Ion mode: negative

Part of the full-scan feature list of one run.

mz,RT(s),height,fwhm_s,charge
153.873,858,7.6e0,3,-
144.925,858,2.0e1,6,-
102.939,858,1.2e1,6,-
293.186,859,2.2e1,11,-
114.940,859,1.4e1,4,-
145.928,859,5.1e0,4,-
136.901,860,2.0e1,4,-
713.174,860,1.6e1,7,-
683.484,860,1.3e1,5,-
112.986,861,1.7e1,23,-
421.225,861,1.4e1,3,-
168.838,861,2.2e1,8,-
234.829,861,1.5e1,7,-
174.833,861,1.3e1,5,-
125.928,862,2.7e1,8,-
118.928,862,1.6e1,5,-
293.181,862,1.5e1,7,-
113.929,863,1.9e1,7,-
197.862,863,7.8e0,4,-
234.818,864,1.1e1,7,-
144.929,864,2.0e1,8,-
163.865,865,7.8e0,5,-
170.837,865,3.1e1,4,-
123.908,865,1.2e1,6,-
189.854,865,8.1e0,10,-
101.933,866,2.1e1,4,-
216.856,867,1.3e1,4,-
815.485,867,8.1e0,8,-
714.215,867,8.1e0,5,-
144.924,868,1.9e1,6,-
113.929,868,2.1e1,5,-
707.482,868,1.3e1,4,-
161.869,868,9.1e0,4,-
195.816,868,8.1e0,6,-
135.894,868,6.2e0,3,-
137.010,869,2.6e1,18,-
101.935,869,2.0e1,5,-
326.189,869,1.2e1,3,-
406.278,869,8.8e0,3,-
136.894,870,2.9e1,10,-
216.861,870,1.8e1,5,-
405.273,871,3.9e1,14,-
174.864,871,2.2e1,3,-
170.837,871,3.0e1,3,-
421.229,871,2.1e1,12,-
192.844,872,6.1e0,5,-
197.806,873,1.3e1,5,-
176.862,873,1.0e1,9,-
168.842,874,2.3e1,9,-
114.938,874,2.1e1,15,-
197.861,874,1.0e1,4,-
174.872,874,1.4e1,5,-
656.435,875,1.6e1,5,-
200.860,875,2.7e1,20,-
234.819,876,1.4e1,4,-
102.935,876,1.3e1,9,-
925.251,876,9.1e0,5,-
741.480,876,1.9e1,5,-
144.923,877,3.2e1,3,-
714.219,877,6.1e0,4,-
125.931,878,2.9e1,6,-
123.908,878,1.1e1,4,-
184.865,879,7.1e0,5,-
293.189,879,2.3e1,4,-
101.935,879,2.1e1,7,-
216.857,879,1.7e1,7,-
208.829,879,1.3e1,7,-
176.852,879,1.0e1,4,-
118.930,880,1.9e1,7,-
485.295,881,3.0e1,7,-
120.902,881,6.1e0,3,-
409.258,882,2.1e1,7,-
137.011,882,1.4e1,7,-
135.895,882,1.1e1,6,-
217.864,882,6.4e0,3,-
200.857,883,2.7e1,2,-
129.935,883,5.1e0,7,-
125.933,883,2.2e1,7,-
707.486,885,1.6e1,4,-
102.936,885,1.6e1,7,-
465.329,885,1.0e1,3,-
276.793,885,8.1e0,4,-
168.841,886,1.8e1,3,-
162.843,886,8.3e0,3,-
160.852,886,7.1e0,6,-
136.894,886,3.8e1,2,-
113.932,886,1.8e1,8,-
135.902,886,1.2e1,3,-
293.186,887,2.4e1,3,-
132.874,887,9.5e0,3,-
102.952,888,1.3e1,7,-
183.857,888,6.1e0,4,-
112.987,889,1.8e1,9,-
713.179,889,1.6e1,10,-
457.789,889,6.1e0,6,-
485.291,890,2.9e1,8,-
137.012,890,9.1e0,5,-
390.700,890,5.1e0,5,-
200.858,890,3.6e1,6,-
172.838,890,2.0e1,7,-
123.903,890,1.3e1,5,-
201.859,890,1.2e1,6,-
170.836,891,2.4e1,6,-
184.862,891,1.0e1,6,-
132.873,892,4.7e0,3,-
136.896,892,3.9e1,4,-
713.179,892,1.6e1,10,-
135.898,892,1.1e1,5,-
137.012,893,9.1e0,5,-
101.935,894,2.2e1,5,-
705.464,894,1.8e1,5,-
910.401,895,5.1e0,5,-
114.939,896,2.3e1,10,-
135.904,896,1.2e1,4,-
200.863,896,4.1e1,8,-
102.937,896,1.2e1,5,-
174.870,897,2.2e1,15,-
113.928,897,2.0e1,19,-
123.908,897,1.1e1,3,-
683.549,897,8.0e0,5,-
197.863,898,9.0e0,5,-
681.457,899,1.2e1,6,-
120.905,900,8.1e0,7,-
118.927,902,2.4e1,4,-
927.252,902,7.1e0,5,-
126.934,902,6.4e0,5,-
184.870,902,1.6e1,4,-
112.990,903,2.6e1,8,-
485.273,903,2.2e1,3,-
210.824,903,1.3e1,6,-
713.183,903,1.8e1,6,-
114.936,904,3.1e1,4,-
274.797,904,2.8e1,4,-
486.297,904,9.0e0,3,-
691.502,904,6.1e0,4,-
421.230,905,2.1e1,7,-
176.859,905,1.4e1,5,-
713.200,905,1.8e1,2,-
137.011,906,9.1e0,6,-
217.854,907,1.4e1,5,-
406.273,907,2.5e1,9,-
201.858,908,2.3e1,2,-
135.900,908,1.3e1,6,-
429.797,908,6.1e0,4,-
197.859,908,1.7e1,4,-
197.809,908,1.1e1,4,-
101.933,909,3.5e1,17,-
184.869,909,2.0e1,3,-
308.761,909,1.6e1,5,-
339.195,909,1.1e1,6,-
926.226,909,9.1e0,5,-
707.480,909,2.1e1,7,-
290.785,909,1.2e1,5,-
310.752,910,1.7e1,9,-
275.790,910,1.3e1,7,-
135.907,911,9.0e0,5,-
757.513,911,6.1e0,5,-
197.862,911,1.8e1,9,-
372.715,911,7.4e0,4,-
310.760,912,1.6e1,4,-
136.896,912,3.4e1,8,-
263.175,912,1.5e1,5,-
137.009,912,1.1e1,6,-
145.927,912,1.0e1,6,-
293.183,913,3.9e1,20,-
485.290,913,3.0e1,3,-
118.929,913,2.2e1,9,-
174.866,913,2.9e1,14,-
141.930,913,1.3e1,3,-
167.862,914,1.1e1,3,-
132.872,914,1.0e1,4,-
102.937,914,1.9e1,10,-
925.237,914,1.6e1,8,-
451.337,914,1.1e1,3,-
325.184,915,3.7e1,3,-
201.863,915,2.3e1,6,-
585.374,915,1.5e1,3,-
314.771,915,1.5e1,2,-
112.990,917,2.0e1,6,-
310.751,918,1.9e1,8,-
167.869,918,1.1e1,4,-
184.864,918,2.4e1,9,-
287.795,918,1.3e1,5,-
175.858,918,6.1e0,3,-
210.822,919,1.5e1,5,-
113.929,919,3.3e1,20,-
485.295,919,3.2e1,8,-
308.762,919,2.1e1,6,-
711.498,919,1.0e1,3,-
155.874,919,5.1e0,2,-
169.874,920,1.0e1,3,-
174.870,920,2.9e1,8,-
276.789,920,1.5e1,4,-
189.855,920,1.4e1,8,-
145.927,920,9.1e0,3,-
341.717,921,9.1e0,5,-
367.235,921,6.1e0,4,-
102.932,921,1.6e1,4,-
202.866,921,7.1e0,2,-
407.252,922,1.1e1,3,-
